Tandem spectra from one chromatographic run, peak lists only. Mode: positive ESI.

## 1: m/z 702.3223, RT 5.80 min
124.9978 4
184.0728 100
185.0767 10
282.2745 17
295.2143 3
522.4930 4
561.5070 2
667.4219 5
684.5540 16
685.4874 13
685.5105 2
685.5688 4
685.5873 14

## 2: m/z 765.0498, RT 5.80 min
184.0729 24
185.0751 3
542.4906 5
621.4830 5
666.4836 11
706.5408 43
707.5405 100
725.5600 38
726.5562 7
745.4729 6
756.5507 5
765.0463 10

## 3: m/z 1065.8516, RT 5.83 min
184.0722 21
502.3370 5
666.4778 13
703.5790 100
703.6176 6
704.4282 7
704.5535 6
704.5800 20
725.5406 28
725.5645 57
726.5355 6
726.5585 14
726.5826 4
766.5483 5
782.5405 5
782.5712 10
783.5919 3
784.5543 5
784.5743 5
804.5364 24
804.5817 10
805.5849 3
806.5481 24
807.5530 7
1048.6863 8
1065.8545 21

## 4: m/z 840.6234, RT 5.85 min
184.0728 11
782.5713 100
840.6235 18

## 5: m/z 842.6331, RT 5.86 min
184.0721 9
185.0746 2
783.5760 12
784.5776 100

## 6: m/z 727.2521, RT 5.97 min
146.9807 3
522.5311 3
544.5026 56
586.4786 2
668.4976 100
725.2555 3

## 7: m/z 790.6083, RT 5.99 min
184.0721 15
369.3502 14
404.3872 5
649.5187 3
732.5543 100

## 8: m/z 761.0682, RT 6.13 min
124.9996 4
184.0729 100
185.0761 41
186.0774 24
187.0801 2

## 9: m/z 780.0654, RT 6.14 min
146.9819 8
184.0730 34
185.0749 4
575.5037 15
597.4870 74
721.4782 100
758.5758 41
759.5735 72
760.5779 41

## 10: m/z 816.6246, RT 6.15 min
184.0724 13
758.5690 100
816.6198 20

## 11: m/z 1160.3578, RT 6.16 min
184.0721 9
597.4896 4
621.4693 3
721.4946 4
745.4902 3
758.5707 69
759.5682 15
780.5499 100
781.5601 23
782.5669 34
782.6146 2
783.5591 7
783.5876 4
804.5543 59
805.5526 13

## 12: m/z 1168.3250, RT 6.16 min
184.0731 3
185.0850 1
478.3419 1
502.3322 1
526.3449 1
758.5621 8
758.5887 4
759.5721 19
759.6135 3
760.5756 13
761.5723 6
777.5411 1
777.5682 1
782.5350 1
782.5690 2
782.6042 1
783.5641 5
783.5889 7
784.5569 2
784.5865 4
785.5727 3
785.6150 1
786.5894 1
786.6249 1
789.5610 1
789.5829 1
920.5415 1
1040.2108 1
1040.7332 2
1076.7059 1
1076.8125 2
1168.3224 100

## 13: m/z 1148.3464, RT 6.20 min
184.0722 6
597.4829 4
721.4811 7
758.5673 81
759.5701 16
780.5500 100
781.5556 25
1148.3423 21

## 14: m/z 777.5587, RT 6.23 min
184.0722 13
185.0754 1
319.1917 1
341.3025 1
478.3308 9
479.3409 1
490.3098 1
502.2709 1
502.3299 11
503.3309 3
521.8038 1
575.5085 5
578.5154 1
591.5460 1
592.5389 12
594.5236 1
623.5187 1
636.5097 2
637.4253 1
649.4204 3
649.9203 3
664.2684 3
718.5206 3
719.6079 1
737.4294 2
737.4487 2
747.5601 1
747.6052 1
748.5800 3
758.5708 2
759.5449 1
759.5893 1
769.5372 2
770.5805 1
772.5275 3
777.5482 100

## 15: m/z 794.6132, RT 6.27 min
124.9998 2
184.0733 92
185.0759 18
186.0790 7
339.2898 4
597.5060 3
621.4867 3
623.4994 5
625.5094 5
647.4832 2
653.5466 8
721.4877 3
746.4764 3
747.5033 5
758.5781 15
759.5684 6
759.6433 3
771.4999 4
780.5576 21
781.5523 13
782.5762 14
784.5864 69
785.5889 100
786.5936 96
787.5955 41
788.5997 2

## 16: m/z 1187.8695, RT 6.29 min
184.0718 11
623.4989 3
747.4960 8
748.4938 3
784.5876 100
785.5894 41
786.5916 5
806.5675 92
807.5654 69
808.5811 33
809.6025 3
1187.8641 38

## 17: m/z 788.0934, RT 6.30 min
124.9992 3
184.0728 100
185.0759 43
186.0770 36
187.0797 6
603.5315 21
784.5878 11
785.0901 2
785.5851 9
786.5838 3

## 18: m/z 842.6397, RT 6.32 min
184.0726 12
784.5831 100
785.5858 2
842.6346 21

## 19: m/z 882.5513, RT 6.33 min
601.5206 2
605.5486 100
784.5903 3
822.5302 6
865.5755 12
882.5538 98

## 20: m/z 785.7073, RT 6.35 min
86.0976 4
124.9997 10
184.0723 100
184.8562 4
184.9609 6
185.0748 38
496.3396 3
497.3447 3
602.5220 3
783.0850 20

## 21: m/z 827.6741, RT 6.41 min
184.0728 100
185.0703 2
186.0777 2
463.3284 13
628.5367 4
628.5648 2
642.5338 2
742.5580 3
744.5809 3
768.5894 11
768.6241 2
769.5853 89
784.5893 2
809.6512 16
810.5997 2

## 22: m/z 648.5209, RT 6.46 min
189.1679 4
215.1683 6
217.1913 19
337.2800 55
339.2898 6
370.3373 4
379.2820 7
507.4660 3
613.4795 100
631.4651 9
631.4968 19
631.5346 9

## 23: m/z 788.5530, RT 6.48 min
184.0729 32
185.0774 7
186.0722 5
279.2751 4
579.5480 5
583.5128 4
603.5359 74
605.4885 16
647.4967 8
729.4843 100
745.4756 5
745.4914 5
757.5392 4
766.5754 4
768.5929 13
782.5877 4

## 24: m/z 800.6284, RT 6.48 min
184.0730 22
742.5751 100
768.5909 3
790.5801 2

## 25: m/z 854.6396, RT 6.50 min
184.0728 15
309.2818 4
767.5621 3
768.5703 3
768.6199 3
769.5882 3
796.5900 100
854.6326 87

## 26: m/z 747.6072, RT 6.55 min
184.0727 100
185.0762 26
186.0780 12
364.2602 13
385.2727 28
607.5065 7

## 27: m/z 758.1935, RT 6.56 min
124.9993 2
184.0731 100
185.0762 19
740.6140 6
756.2029 3

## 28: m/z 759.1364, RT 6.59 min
184.0727 100
185.0759 26
186.0774 7
741.6222 2

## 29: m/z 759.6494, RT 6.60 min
86.0975 2
125.0001 6
184.0730 100
185.0759 7
186.0773 3
496.3425 3

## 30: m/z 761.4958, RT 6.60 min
86.0978 4
125.0004 9
184.0729 100
184.8564 3
184.9624 6
185.0752 38
496.3415 3
497.3450 5
505.3484 2
578.5210 3
759.1620 20

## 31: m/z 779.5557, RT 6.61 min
184.0719 34
478.3297 30
504.3412 21
504.3625 9
577.5226 19
578.5266 5
580.5352 5
596.5395 58
610.5276 4
638.4327 3
638.5278 8
651.4374 12
651.9323 9
720.5344 100
739.4650 5
760.5757 11

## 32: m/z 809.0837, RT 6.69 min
146.9801 4
184.0726 100
579.5386 3
603.5399 4
604.5358 7
625.5164 17
626.5172 33
649.5173 4
749.5090 16
750.5159 42
773.5166 5
786.6003 30
791.6408 5
807.0439 4

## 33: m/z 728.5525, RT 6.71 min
252.2717 1
264.2679 12
293.3060 1
307.2878 1
337.2768 5
338.2776 12
338.3084 1
339.2795 8
390.2764 5
391.2800 6
392.2845 4
461.2814 1
518.5439 1
530.5257 2
530.5524 1
548.5424 14
566.5515 2
585.5308 4
586.5237 5
587.5318 31
710.5954 34
726.2092 1
728.5506 100

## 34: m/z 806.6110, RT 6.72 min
184.0727 31
786.6030 100
787.6025 5

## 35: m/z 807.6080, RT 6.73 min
184.0722 48
185.0748 5
625.5150 7
749.5105 10
786.6005 93
787.6016 100
788.6090 16
807.6017 56

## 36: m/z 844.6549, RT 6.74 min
184.0721 12
786.5999 100
787.6026 3
844.6490 23

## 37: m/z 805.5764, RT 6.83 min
184.0727 13
185.0760 3
186.0776 1
447.2906 1
502.2579 1
502.3282 10
503.3313 2
504.3192 1
506.3604 8
507.3615 1
603.5347 4
604.5316 1
606.5502 1
622.5424 2
663.4371 3
663.9390 2
664.2651 1
664.5476 1
665.4495 1
668.3038 1
718.5769 1
720.5783 1
745.5272 1
746.5247 8
747.5887 1
747.6243 1
765.4792 1
786.5989 3
787.6135 1
787.6691 1
802.9952 1
803.5040 1
805.5743 100

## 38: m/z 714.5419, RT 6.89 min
280.2997 1
293.2885 1
325.2732 1
337.2743 33
339.2882 2
369.3609 2
378.2767 16
427.3103 1
441.3268 2
452.3070 1
460.2867 2
469.3452 1
537.5019 1
551.5041 5
573.5237 10
599.5015 1
679.5411 1
696.5618 1
714.5360 100

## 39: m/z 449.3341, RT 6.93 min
59.0627 100
407.3791 29

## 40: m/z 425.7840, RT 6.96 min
153.0194 3
166.0629 4
239.1528 3
247.1006 3
323.2238 14
345.2063 100
346.2173 20
409.4090 3
425.7814 27

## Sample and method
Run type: pooled QC
Method: QTOF positive mode
Project: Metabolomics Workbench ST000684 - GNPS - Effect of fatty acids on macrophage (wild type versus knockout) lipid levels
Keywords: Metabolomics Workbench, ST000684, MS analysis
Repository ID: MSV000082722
